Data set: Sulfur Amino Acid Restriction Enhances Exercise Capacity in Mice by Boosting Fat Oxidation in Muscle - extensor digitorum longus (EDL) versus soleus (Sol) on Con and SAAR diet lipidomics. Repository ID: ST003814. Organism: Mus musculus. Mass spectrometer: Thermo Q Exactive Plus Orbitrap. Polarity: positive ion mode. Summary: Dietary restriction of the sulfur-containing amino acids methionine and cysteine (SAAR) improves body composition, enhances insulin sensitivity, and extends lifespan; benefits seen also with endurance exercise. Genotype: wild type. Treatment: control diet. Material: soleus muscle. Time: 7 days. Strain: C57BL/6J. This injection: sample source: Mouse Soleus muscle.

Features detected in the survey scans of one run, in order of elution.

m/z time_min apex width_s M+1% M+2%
613.479 15.35 3.2e5 10 - -
564.498 15.35 3.1e5 10 37 -
814.513 15.35 1.5e5 10 - -
763.703 15.35 1.1e5 35 - -
874.784 15.35 8.3e4 42 - -
782.569 15.38 5.3e5 13 47 -
258.279 15.38 3.7e5 55 - -
831.694 15.38 3.4e5 8 34 -
755.742 15.38 2.0e5 55 - -
761.695 15.38 1.9e5 39 - -
797.577 15.38 1.8e5 8 - -
690.978 15.38 1.3e5 44 - -
690.602 15.38 1.2e5 7 - -
804.550 15.38 1.0e5 13 - -
795.632 15.38 9.8e4 6 - -
405.372 15.38 8.5e4 10 - -
650.004 15.38 7.7e4 41 - -
621.629 15.40 4.9e5 13 39 -
753.763 15.40 2.9e5 41 30 -
791.733 15.40 2.5e5 41 - -
766.776 15.40 2.5e5 41 - -
800.759 15.40 2.3e5 41 - -
822.636 15.40 2.2e5 11 52 -
708.733 15.40 2.1e5 13 44 -
321.314 15.40 2.0e5 52 - -
730.540 15.40 2.0e5 8 51 -
861.747 15.40 1.8e5 38 - -
732.688 15.40 1.5e5 41 - -
622.649 15.40 1.5e5 8 - -
647.422 15.40 1.4e5 13 - -
936.749 15.40 1.2e5 17 62 -
786.709 15.40 1.2e5 38 - -
691.014 15.40 1.2e5 48 - -
765.763 15.40 9.4e4 34 - -
722.749 15.40 8.8e4 6 - -
775.544 15.42 3.1e5 13 - -
830.770 15.42 1.2e5 38 62 -
570.509 15.42 1.1e5 18 - -
529.461 15.42 1.1e5 8 - -
809.489 15.42 9.8e4 42 - -
708.576 15.45 5.2e5 28 48 -
782.771 15.45 4.3e5 44 58 15
740.265 15.45 3.8e5 8 57 40
802.574 15.45 2.8e5 10 60 -
712.233 15.45 2.8e5 7 49 -
683.350 15.45 2.5e5 10 - -
776.615 15.45 2.0e5 8 - -
770.713 15.45 2.0e5 44 - -
720.794 15.45 1.6e5 46 57 -
609.592 15.45 1.0e5 14 - -
564.429 15.45 9.5e4 20 - -
826.632 15.45 9.3e4 7 - -
280.162 15.45 6.2e4 14 - -
768.551 15.47 6.1e5 11 39 -
752.760 15.47 6.0e5 41 - -
618.512 15.47 5.3e5 38 37 -
749.229 15.47 2.5e5 8 56 -
754.281 15.47 2.5e5 8 65 -
766.553 15.47 2.1e5 11 51 -
679.449 15.47 1.9e5 13 43 -
763.244 15.47 1.3e5 7 - -
565.436 15.47 1.1e5 6 - -
821.649 15.47 1.1e5 13 - -
458.362 15.47 1.0e5 8 - -
361.326 15.47 1.0e5 37 - -
739.594 15.47 9.1e4 55 - -
731.657 15.47 7.2e4 8 - -
558.509 15.49 3.9e5 11 - -
627.451 15.49 1.9e5 8 - -
716.558 15.49 1.8e5 10 - -
755.579 15.49 1.4e5 7 - -
801.762 15.49 1.4e5 42 - -
816.754 15.49 1.3e5 44 - -
785.678 15.49 1.2e5 35 - -
640.586 15.49 9.8e4 14 - -
730.575 15.49 9.8e4 6 - -
885.616 15.49 9.7e4 7 - -
471.213 15.49 8.6e4 17 - -
754.430 15.49 8.5e4 37 - -
696.474 15.49 8.4e4 7 - -
588.532 15.52 2.9e5 10 43 -
746.605 15.52 1.3e5 11 - -
962.764 15.52 1.3e5 16 60 -
687.495 15.52 1.2e5 7 - -
647.571 15.52 8.7e4 6 - -
704.656 15.52 7.7e4 39 - -
818.566 15.54 3.8e5 18 44 -
740.703 15.54 2.7e5 11 54 -
492.404 15.54 2.5e5 38 - -
891.337 15.54 1.4e5 7 - -
544.418 15.54 1.3e5 13 - -
738.584 15.54 1.1e5 8 - -
687.659 15.54 1.0e5 10 - -
896.292 15.54 1.0e5 6 - -
352.320 15.54 7.2e4 31 - -
360.323 15.56 4.5e5 158 - -
714.685 15.56 4.5e5 8 45 -
523.472 15.56 2.0e5 13 - -
604.497 15.56 1.7e5 39 - -
465.376 15.56 1.4e5 41 - -
822.537 15.56 1.4e5 13 - -
814.776 15.56 1.2e5 39 - -
709.025 15.56 9.4e4 42 - -
340.348 15.59 2.2e5 53 - -
658.541 15.59 1.8e5 8 - -
657.994 15.59 1.5e5 56 - -
767.779 15.59 1.3e5 42 - -
617.513 15.59 1.2e5 8 - -
442.227 15.59 1.2e5 42 - -
363.156 15.59 8.4e4 39 - -
490.227 15.59 6.8e4 14 - -
639.495 15.61 5.4e5 8 43 -
748.621 15.61 4.3e5 11 45 -
830.647 15.61 1.8e5 6 - -
746.704 15.61 1.4e5 37 - -
448.269 15.61 1.1e5 38 - -
728.587 15.61 7.6e4 10 - -
707.404 15.63 4.1e5 14 - -
515.412 15.63 3.8e5 11 48 -
808.665 15.63 2.9e5 11 56 -
713.532 15.63 2.3e5 23 45 -
769.717 15.63 1.9e5 13 - -
864.644 15.66 3.7e5 18 67 -
365.105 15.66 3.2e5 152 - -
840.646 15.66 2.8e5 18 69 -
647.644 15.66 2.0e5 24 - -
919.878 15.66 1.9e5 11 - -
818.583 15.66 1.9e5 11 - -
784.580 15.66 1.8e5 14 - -
749.537 15.68 6.0e5 14 - -
663.991 15.68 5.0e5 8 - -
772.584 15.68 4.4e5 13 59 -
806.619 15.68 4.0e5 8 - -
850.609 15.68 3.9e5 14 83 -
589.479 15.68 3.3e5 14 47 -
776.535 15.68 2.9e5 10 74 -
549.487 15.68 2.9e5 14 - -
789.531 15.68 2.9e5 11 - -
921.728 15.68 2.7e5 14 - -
307.108 15.68 2.7e5 7 - -
443.197 15.68 9.1e4 6 - -
800.536 15.71 5.4e5 13 62 37
787.515 15.71 4.8e5 10 53 -
749.905 15.71 4.7e5 8 58 -
624.236 15.71 3.6e5 10 58 -
842.566 15.71 3.4e5 8 - -
538.881 15.71 2.8e5 176 - -
763.901 15.71 2.8e5 7 62 -
738.521 15.71 2.7e5 13 - -
893.696 15.71 2.3e5 11 - -
689.531 15.71 2.1e5 14 - -
786.520 15.71 2.0e5 8 - -
679.914 15.71 1.7e5 7 - -
865.628 15.71 1.6e5 10 - -
775.515 15.71 1.6e5 7 - -
694.494 15.73 5.9e5 11 51 -
704.557 15.73 5.7e5 7 38 -
701.409 15.73 4.0e5 11 55 -
774.635 15.73 3.9e5 8 53 -
790.572 15.73 3.3e5 11 59 -
684.556 15.73 2.5e5 8 - -
795.586 15.73 2.2e5 7 - -
846.598 15.73 2.2e5 6 - -
748.542 15.73 1.9e5 10 - -
815.583 15.73 1.6e5 10 - -
831.578 15.73 8.9e4 8 - -
668.616 15.75 6.2e5 62 - -
607.374 15.75 6.1e5 10 - -
751.219 15.75 3.9e5 13 58 -
684.576 15.75 3.8e5 30 - -
920.723 15.75 3.5e5 13 - -
817.562 15.75 2.8e5 10 - -
765.251 15.75 2.4e5 7 - -
794.584 15.75 2.3e5 11 - -
386.341 15.75 1.9e5 13 - -
734.569 15.75 1.7e5 18 - -
647.419 15.75 1.5e5 10 - -
261.130 15.75 1.4e5 11 - -
731.658 15.75 1.4e5 8 - -
458.347 15.75 1.3e5 22 - -
761.500 15.75 1.2e5 10 - -
894.627 15.77 1.9e5 8 - -
871.646 15.77 1.7e5 14 - -
739.525 15.77 1.2e5 10 - -
344.227 15.77 1.2e5 55 - -
892.693 15.80 3.6e5 15 - -
864.625 15.80 2.0e5 13 - -
516.208 15.80 1.1e5 15 - -
755.721 15.82 2.5e5 13 - -
920.642 15.82 1.9e5 10 - -
496.420 15.82 1.6e5 194 - -
311.257 15.82 1.5e5 10 - -
893.624 15.82 1.4e5 7 - -
304.299 15.82 1.2e5 13 - -
523.435 15.82 1.2e5 7 - -
761.588 15.82 1.1e5 8 - -
711.380 15.82 1.1e5 8 - -
699.639 15.82 9.9e4 60 - -
701.025 15.82 8.4e4 44 - -
790.630 15.85 5.0e5 8 47 -
684.639 15.85 4.3e5 17 - -
782.648 15.85 3.5e5 8 62 -
537.915 15.85 2.1e5 132 - -
740.704 15.85 2.1e5 25 - -
544.418 15.85 1.1e5 14 - -
593.941 15.85 1.1e5 11 - -
610.184 15.85 8.7e4 8 - -
846.728 15.87 2.7e5 59 - -
739.703 15.87 2.6e5 51 - -
788.749 15.87 2.3e5 20 - -
781.758 15.87 2.1e5 41 - -
816.718 15.87 1.6e5 35 - -
718.293 15.87 1.6e5 11 - -
764.760 15.87 1.4e5 53 - -
491.392 15.87 1.4e5 149 - -
311.313 15.87 9.8e4 10 - -
664.670 15.89 4.5e5 13 - -
587.548 15.89 4.1e5 13 35 -
743.676 15.89 3.5e5 65 48 -
754.717 15.89 3.5e5 14 - -
610.624 15.89 3.2e5 14 45 -
826.675 15.89 2.7e5 13 64 -
860.744 15.89 2.0e5 58 68 -
828.649 15.89 1.7e5 13 - -
810.599 15.89 9.8e4 15 - -
769.737 15.89 8.6e4 11 - -
830.734 15.89 8.3e4 13 - -
575.503 15.92 3.9e5 13 - -
784.674 15.92 2.7e5 11 - -
572.524 15.92 1.4e5 20 - -
726.708 15.92 8.5e4 10 - -
531.271 15.92 8.1e4 38 - -
634.540 15.94 5.9e5 10 - -
313.273 15.94 4.1e5 13 21 -
337.273 15.94 2.7e5 18 - -
692.618 15.94 2.7e5 11 47 -
802.571 15.94 2.5e5 20 51 -
558.433 15.94 1.9e5 27 - -
761.677 15.94 1.8e5 48 - -
625.643 15.94 1.7e5 76 - -
866.662 15.94 1.1e5 8 - -
739.575 15.94 1.0e5 30 - -
628.512 15.94 1.0e5 28 - -
720.795 15.94 9.5e4 31 - -
796.298 15.94 9.5e4 39 - -
540.447 15.94 7.7e4 17 - -
675.676 15.94 7.7e4 13 - -
413.265 15.96 3.7e5 96 - -
538.538 15.96 3.5e5 132 - -
828.299 15.96 3.4e5 7 64 54
823.247 15.96 3.4e5 10 63 44
837.262 15.96 3.0e5 10 - -
838.263 15.96 2.6e5 10 57 -
638.571 15.96 2.4e5 10 - -
555.889 15.96 2.4e5 131 - -
786.252 15.96 2.3e5 8 71 -
436.341 15.96 2.0e5 152 - -
799.247 15.96 2.0e5 8 64 -
429.372 15.96 1.4e5 27 - -
593.513 15.96 1.3e5 10 - -
791.342 15.96 1.3e5 105 - -
537.487 15.96 1.2e5 17 - -
817.722 15.96 1.2e5 31 - -
814.283 15.99 4.1e5 8 61 50
693.566 15.99 2.2e5 28 48 -
838.629 15.99 1.7e5 11 47 -
847.732 15.99 1.6e5 68 - -
576.507 15.99 1.4e5 11 - -
811.666 15.99 1.1e5 6 - -
363.156 15.99 1.1e5 91 - -
784.776 15.99 8.5e4 7 - -
790.686 16.01 2.9e5 8 - -
782.606 16.01 1.9e5 11 - -
553.389 16.01 1.9e5 72 - -
770.762 16.01 1.6e5 23 - -
748.585 16.01 1.6e5 7 - -
614.274 16.01 9.1e4 27 - -
283.282 16.01 8.2e4 23 - -
812.706 16.01 8.1e4 23 - -
784.665 16.03 6.1e5 8 54 -
806.646 16.03 3.2e5 11 61 -
598.540 16.03 2.3e5 16 - -
689.511 16.03 2.0e5 8 56 -
714.587 16.03 1.7e5 17 - -
671.328 16.03 1.1e5 35 - -
414.269 16.03 1.0e5 58 - -
839.699 16.03 9.5e4 6 - -
664.643 16.03 9.0e4 11 - -
768.681 16.06 1.5e5 56 - -
833.712 16.06 1.1e5 11 - -
465.265 16.06 8.2e4 7 - -
816.702 16.08 4.3e5 10 30 -
826.571 16.08 3.5e5 10 49 -
339.289 16.08 2.8e5 13 - -
919.879 16.08 2.0e5 11 55 -
665.511 16.08 1.2e5 7 - -
365.302 16.08 8.3e4 30 - -
832.662 16.10 6.2e5 10 62 -
718.633 16.10 3.3e5 8 39 -
601.519 16.10 2.7e5 10 - -
722.749 16.10 2.5e5 11 54 -
664.587 16.10 2.1e5 11 - -
792.670 16.10 2.1e5 10 - -
619.529 16.10 2.1e5 10 - -
630.512 16.10 1.4e5 129 - -
593.942 16.10 1.0e5 103 - -
761.723 16.10 1.0e5 76 - -
796.581 16.10 9.2e4 6 - -
750.780 16.13 4.5e5 13 62 -
774.600 16.13 4.0e5 10 48 -
756.589 16.13 1.6e5 17 50 -
842.662 16.13 1.6e5 20 67 -
832.713 16.13 1.3e5 69 - -
791.707 16.13 1.3e5 75 - -
591.582 16.13 1.0e5 18 - -
576.465 16.13 9.0e4 25 - -
650.535 16.13 9.0e4 11 - -
599.543 16.13 7.9e4 11 - -
739.594 16.13 6.4e4 11 - -
814.673 16.17 3.6e5 8 65 -
827.698 16.17 2.8e5 10 43 -
664.695 16.17 9.1e4 7 - -
458.347 16.17 7.8e4 15 - -
686.572 16.20 3.7e5 11 47 -
836.656 16.20 2.5e5 10 60 -
788.751 16.20 2.3e5 20 - -
361.326 16.20 1.4e5 111 - -
796.664 16.20 1.2e5 7 - -
728.603 16.20 8.3e4 21 - -
711.380 16.22 3.0e5 11 38 -
806.603 16.22 2.8e5 18 51 -
714.685 16.24 4.3e5 14 55 -
691.610 16.24 2.3e5 10 - -
765.697 16.24 2.0e5 13 - -
727.682 16.24 1.9e5 13 55 49
698.254 16.24 1.9e5 8 65 -
751.682 16.24 1.8e5 14 57 -
596.509 16.24 7.3e4 10 - -
591.495 16.27 4.4e5 11 42 -
386.341 16.27 2.2e5 17 - -
594.582 16.27 1.8e5 8 46 -
655.483 16.27 1.4e5 8 - -
624.555 16.27 1.4e5 15 - -
782.696 16.27 1.1e5 162 - -
569.514 16.27 1.1e5 7 - -
600.519 16.29 1.6e5 15 - -
786.682 16.29 1.5e5 8 - -
471.213 16.29 1.4e5 160 - -
989.861 16.29 1.2e5 11 - -
984.905 16.31 2.0e5 11 66 -
446.347 16.31 9.5e4 20 - -
868.678 16.31 8.6e4 8 - -
878.889 16.31 7.3e4 11 - -
965.864 16.34 4.2e5 14 66 -
761.589 16.34 1.1e5 13 - -
776.651 16.34 1.1e5 6 - -
639.581 16.34 1.0e5 13 - -
898.785 16.34 7.1e4 13 - -
490.315 16.34 6.8e4 16 - -
756.635 16.36 2.0e5 14 54 -
572.449 16.36 1.6e5 31 - -
738.623 16.36 1.2e5 32 - -
614.274 16.36 7.6e4 11 - -
692.014 16.36 7.1e4 21 - -
394.177 16.36 6.2e4 7 - -
423.213 16.39 2.7e5 188 - -
820.663 16.39 1.5e5 8 - -
799.691 16.39 1.0e5 34 - -
640.535 16.39 7.1e4 13 - -
897.266 16.41 3.5e5 8 68 62
640.587 16.41 3.3e5 8 - -
694.634 16.41 3.2e5 11 56 -
595.529 16.41 2.8e5 10 32 -
888.302 16.41 2.8e5 8 62 51
911.282 16.41 2.7e5 8 87 60
902.318 16.41 2.6e5 8 68 57
483.271 16.41 2.6e5 199 - -
873.266 16.41 1.7e5 8 - -
874.266 16.41 1.6e5 8 74 -
860.271 16.41 1.5e5 8 69 -
787.711 16.41 8.8e4 42 - -
679.635 16.41 8.7e4 117 - -
577.519 16.43 6.2e5 13 45 -
626.535 16.43 4.7e5 11 42 -
698.594 16.43 7.7e4 8 - -
922.659 16.46 1.1e5 10 - -
312.362 16.46 9.8e4 145 - -
690.019 16.46 9.8e4 20 - -
784.778 16.46 9.1e4 39 - -
782.648 16.46 9.0e4 8 - -
279.231 16.46 7.3e4 35 - -
419.315 16.48 1.3e5 226 - -
596.597 16.48 1.1e5 15 - -
642.528 16.48 1.0e5 31 - -
620.597 16.48 1.0e5 11 - -
902.815 16.48 7.7e4 11 - -
576.465 16.48 7.6e4 22 - -
790.703 16.50 2.4e5 83 - -
841.714 16.50 1.6e5 10 - -
675.677 16.50 8.6e4 27 - -
